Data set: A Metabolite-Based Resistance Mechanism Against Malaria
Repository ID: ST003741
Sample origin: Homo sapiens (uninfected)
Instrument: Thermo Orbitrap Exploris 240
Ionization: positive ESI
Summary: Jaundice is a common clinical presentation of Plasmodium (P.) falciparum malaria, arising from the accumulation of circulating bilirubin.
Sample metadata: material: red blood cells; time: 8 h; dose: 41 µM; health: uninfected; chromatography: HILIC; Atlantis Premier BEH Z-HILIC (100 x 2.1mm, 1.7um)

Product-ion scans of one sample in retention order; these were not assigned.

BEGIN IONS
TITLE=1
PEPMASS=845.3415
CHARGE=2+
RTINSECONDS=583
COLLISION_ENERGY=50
171.854 97
239.105 999
261.088 762
END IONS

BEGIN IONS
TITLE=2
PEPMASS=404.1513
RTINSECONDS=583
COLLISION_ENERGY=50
56.546 242
56.623 201
69.428 211
197.042 186
228.433 305
239.107 999
END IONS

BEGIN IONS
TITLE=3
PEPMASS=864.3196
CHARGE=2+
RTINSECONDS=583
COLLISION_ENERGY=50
170.061 124
217.996 124
261.088 999
262.091 180
263.085 133
277.062 579
442.180 151
675.363 182
1589.229 161
END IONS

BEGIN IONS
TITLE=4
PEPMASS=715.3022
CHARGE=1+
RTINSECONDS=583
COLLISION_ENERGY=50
88.076 45
131.118 103
239.106 999
END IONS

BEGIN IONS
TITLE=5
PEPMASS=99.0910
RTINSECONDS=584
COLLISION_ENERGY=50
47.712 989
56.049 999
61.285 911
94.134 964
END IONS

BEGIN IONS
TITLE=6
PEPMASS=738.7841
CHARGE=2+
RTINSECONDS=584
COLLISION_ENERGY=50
157.133 47
261.088 999
262.091 362
263.084 143
END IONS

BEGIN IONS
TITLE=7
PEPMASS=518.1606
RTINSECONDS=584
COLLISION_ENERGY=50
59.411 878
61.716 995
66.437 809
66.756 782
126.738 802
137.951 831
177.697 999
279.058 991
490.963 930
END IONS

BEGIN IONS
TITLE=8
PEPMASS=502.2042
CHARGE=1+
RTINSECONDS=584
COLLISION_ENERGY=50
78.907 163
88.930 168
239.106 540
246.095 953
247.748 183
261.088 999
262.090 732
263.085 681
264.088 562
END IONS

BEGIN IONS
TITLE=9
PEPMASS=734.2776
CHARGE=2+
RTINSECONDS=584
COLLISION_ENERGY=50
234.898 81
239.106 999
277.053 637
293.759 83
295.063 108
329.205 86
383.656 99
515.152 698
905.553 93
1152.832 108
END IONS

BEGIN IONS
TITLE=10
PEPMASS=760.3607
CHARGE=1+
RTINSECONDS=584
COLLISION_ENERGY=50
239.106 776
264.761 158
283.070 999
284.073 356
END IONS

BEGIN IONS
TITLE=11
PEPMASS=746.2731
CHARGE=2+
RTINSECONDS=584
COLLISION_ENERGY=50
172.248 260
185.653 240
228.419 333
261.087 999
277.061 414
767.445 247
END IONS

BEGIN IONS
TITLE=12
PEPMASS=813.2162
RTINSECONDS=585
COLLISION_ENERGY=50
155.971 999
280.027 952
516.283 918
691.777 939
END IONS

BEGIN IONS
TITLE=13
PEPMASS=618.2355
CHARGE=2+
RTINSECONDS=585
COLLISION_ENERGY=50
150.096 292
163.235 302
182.339 307
184.766 288
261.089 999
272.953 286
277.337 356
415.888 294
488.848 323
567.264 288
728.319 308
763.639 334
785.513 317
844.087 316
898.624 318
1113.224 296
1118.016 292
1142.288 303
END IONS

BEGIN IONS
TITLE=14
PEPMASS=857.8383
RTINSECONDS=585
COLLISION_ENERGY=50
260.765 563
261.087 999
547.389 575
686.283 617
END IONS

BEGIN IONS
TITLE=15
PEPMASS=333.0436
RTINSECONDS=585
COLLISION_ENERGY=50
58.065 430
91.054 999
92.057 428
241.272 191
END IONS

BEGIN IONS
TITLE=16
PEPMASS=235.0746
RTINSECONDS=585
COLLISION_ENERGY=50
71.732 718
80.852 809
94.619 810
126.079 999
177.970 794
198.962 787
END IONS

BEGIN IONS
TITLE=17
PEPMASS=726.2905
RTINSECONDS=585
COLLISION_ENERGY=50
155.102 734
232.115 780
239.106 999
285.274 803
END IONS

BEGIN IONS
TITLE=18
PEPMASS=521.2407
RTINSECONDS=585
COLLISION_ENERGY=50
261.087 84
283.070 999
302.045 72
444.477 79
END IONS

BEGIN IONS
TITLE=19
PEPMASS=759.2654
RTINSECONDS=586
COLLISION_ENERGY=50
239.105 36
261.089 84
283.070 999
END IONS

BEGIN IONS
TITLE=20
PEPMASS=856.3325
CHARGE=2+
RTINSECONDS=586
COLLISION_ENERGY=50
189.184 224
261.088 999
267.189 358
349.544 288
745.956 295
973.303 294
1229.241 361
1450.482 331
END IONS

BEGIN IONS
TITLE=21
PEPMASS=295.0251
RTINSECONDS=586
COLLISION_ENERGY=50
67.001 64
167.915 72
264.976 79
272.181 60
295.026 999
END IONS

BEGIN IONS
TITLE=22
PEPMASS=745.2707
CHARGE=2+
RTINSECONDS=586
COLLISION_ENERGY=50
158.655 506
261.088 999
448.169 550
1356.129 582
1478.143 597
END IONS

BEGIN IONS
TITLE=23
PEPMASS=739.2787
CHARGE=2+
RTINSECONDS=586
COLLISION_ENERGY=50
157.134 46
261.088 999
262.090 174
263.085 383
END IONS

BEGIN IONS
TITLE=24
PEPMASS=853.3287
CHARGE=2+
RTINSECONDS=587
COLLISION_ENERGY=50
160.438 566
192.066 612
239.107 999
1339.378 635
END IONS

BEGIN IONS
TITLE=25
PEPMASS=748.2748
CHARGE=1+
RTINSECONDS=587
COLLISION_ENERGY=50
93.253 377
130.364 358
157.639 354
174.529 345
242.905 399
261.088 788
283.070 999
END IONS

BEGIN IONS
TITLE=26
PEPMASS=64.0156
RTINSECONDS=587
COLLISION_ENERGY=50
40.160 763
40.312 867
41.780 855
45.465 790
47.290 999
48.214 771
49.556 872
50.011 690
51.299 718
51.578 759
51.688 821
52.624 718
53.042 909
53.638 812
58.057 767
58.487 702
59.516 887
61.272 868
END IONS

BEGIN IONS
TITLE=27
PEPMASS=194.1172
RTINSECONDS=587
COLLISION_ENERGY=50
58.065 244
107.049 196
135.044 999
194.117 464
END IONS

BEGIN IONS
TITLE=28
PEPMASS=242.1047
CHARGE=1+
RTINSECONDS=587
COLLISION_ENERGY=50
70.065 78
88.076 93
89.079 103
113.103 70
129.097 70
132.122 201
144.121 69
242.106 999
END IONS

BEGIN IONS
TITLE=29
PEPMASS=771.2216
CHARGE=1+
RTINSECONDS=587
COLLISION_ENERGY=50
217.076 255
295.026 999
423.155 305
533.125 495
END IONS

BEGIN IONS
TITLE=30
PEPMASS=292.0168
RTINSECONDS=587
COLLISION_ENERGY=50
55.998 356
169.936 315
262.008 999
271.932 335
END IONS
